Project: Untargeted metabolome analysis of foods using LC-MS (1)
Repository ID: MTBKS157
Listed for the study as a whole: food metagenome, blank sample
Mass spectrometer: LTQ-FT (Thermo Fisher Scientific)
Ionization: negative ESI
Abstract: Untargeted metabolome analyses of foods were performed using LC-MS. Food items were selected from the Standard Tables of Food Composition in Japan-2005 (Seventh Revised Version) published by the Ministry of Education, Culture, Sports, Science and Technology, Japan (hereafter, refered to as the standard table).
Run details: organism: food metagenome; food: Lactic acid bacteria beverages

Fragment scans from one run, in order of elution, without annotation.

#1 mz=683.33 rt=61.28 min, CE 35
mz_array <- c(521.43, 637.12, 341.25, 639.07, 568.92, 340.32, 479.69, 660.00, 595.83, 622.80, 592.90, 584.14, 549.74, 614.20)
intensity_array <- c(100, 20, 11, 9, 8, 8, 7, 7, 7, 6, 6, 5, 5, 4)

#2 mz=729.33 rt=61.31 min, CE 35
mz_array <- c(685.12, 684.13, 523.51, 693.29, 522.36, 708.75, 521.43, 713.54, 545.54, 678.56, 594.20, 640.79, 613.37, 686.94, 481.56, 655.11)
intensity_array <- c(100, 72, 31, 21, 19, 11, 7, 7, 7, 7, 6, 6, 6, 5, 4, 4)

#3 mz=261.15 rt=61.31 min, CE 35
mz_array <- c(243.18)
intensity_array <- c(100)

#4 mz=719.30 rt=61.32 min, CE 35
mz_array <- c(521.33, 522.49, 479.28)
intensity_array <- c(100, 28, 8)

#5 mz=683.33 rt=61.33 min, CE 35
mz_array <- c(521.32, 641.81, 479.32, 605.34, 664.97, 341.36, 646.96, 523.56, 668.01, 623.17, 593.04, 639.58, 569.31, 636.84, 651.34)
intensity_array <- c(100, 29, 25, 19, 16, 16, 16, 11, 10, 10, 8, 8, 6, 4, 4)

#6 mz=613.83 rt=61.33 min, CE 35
mz_array <- c(577.85, 567.56, 595.25, 517.33, 568.78, 569.58, 328.97, 583.10, 438.91, 514.92, 557.79, 596.04, 584.97, 554.28, 550.65, 506.57, 578.57, 285.04, 241.11, 586.25, 332.19, 525.47, 576.73, 529.99, 337.17, 511.82, 448.73, 526.24)
intensity_array <- c(100, 75, 49, 39, 37, 37, 34, 34, 33, 32, 32, 25, 24, 21, 20, 20, 20, 17, 16, 15, 15, 13, 12, 12, 11, 11, 10, 9)

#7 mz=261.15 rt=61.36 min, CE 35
mz_array <- c(243.20)
intensity_array <- c(100)

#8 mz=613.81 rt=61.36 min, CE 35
mz_array <- c(566.91, 576.91, 578.17, 595.21, 567.62, 514.39, 523.39, 555.54, 473.41, 305.33, 491.49, 453.86, 538.25, 576.15, 497.28, 270.06, 554.56, 570.39, 594.22, 536.10, 415.92, 568.74, 293.33, 550.85, 446.76, 221.63, 498.96, 549.23)
intensity_array <- c(100, 78, 64, 61, 56, 53, 51, 41, 39, 27, 26, 20, 18, 18, 17, 17, 16, 16, 15, 15, 14, 14, 13, 13, 11, 11, 11, 10)

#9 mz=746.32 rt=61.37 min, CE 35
mz_array <- c(727.94, 705.57, 661.47, 650.03, 682.15, 700.60, 699.99, 386.29, 731.94, 414.46, 701.93, 688.24, 447.70, 723.83, 630.00)
intensity_array <- c(100, 92, 67, 54, 51, 49, 46, 45, 40, 38, 36, 21, 18, 16, 13)

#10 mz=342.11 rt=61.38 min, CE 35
mz_array <- c(323.32, 178.97, 324.34, 297.97, 325.28, 297.18, 304.02, 306.99, 306.23, 253.33, 161.05, 112.91, 314.15, 144.11, 279.34, 268.12, 199.06, 201.10, 130.98, 271.26, 305.11, 113.69, 100.67, 102.15, 225.01, 264.31, 281.47)
intensity_array <- c(100, 45, 40, 24, 18, 14, 12, 11, 9, 9, 8, 8, 8, 7, 6, 6, 6, 6, 6, 5, 5, 5, 5, 5, 5, 4, 4)

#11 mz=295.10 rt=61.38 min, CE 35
mz_array <- c(277.29, 160.81, 250.86, 279.42, 235.08, 249.05, 267.05, 112.86, 124.90, 100.90, 139.03, 257.92, 259.36, 151.13, 158.96, 114.76, 157.16, 154.87, 231.14, 127.12, 238.03, 257.20, 253.27, 274.94, 165.13, 206.79, 237.13, 251.99)
intensity_array <- c(100, 99, 78, 68, 65, 50, 46, 34, 34, 30, 25, 24, 23, 19, 18, 18, 17, 16, 16, 16, 14, 14, 14, 13, 13, 13, 12, 12)

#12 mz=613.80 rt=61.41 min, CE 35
mz_array <- c(569.10, 566.98, 595.34, 515.32, 421.32, 330.70, 567.99, 517.34, 553.54, 443.06, 570.28, 407.18, 389.35, 376.92, 367.42, 590.49, 445.39, 610.87, 481.00, 608.64, 411.22, 522.96, 455.28, 374.13, 496.52, 538.06, 386.12, 526.20)
intensity_array <- c(100, 96, 71, 58, 52, 43, 35, 34, 31, 30, 30, 28, 22, 18, 17, 12, 12, 11, 11, 11, 11, 10, 10, 9, 9, 9, 8, 8)
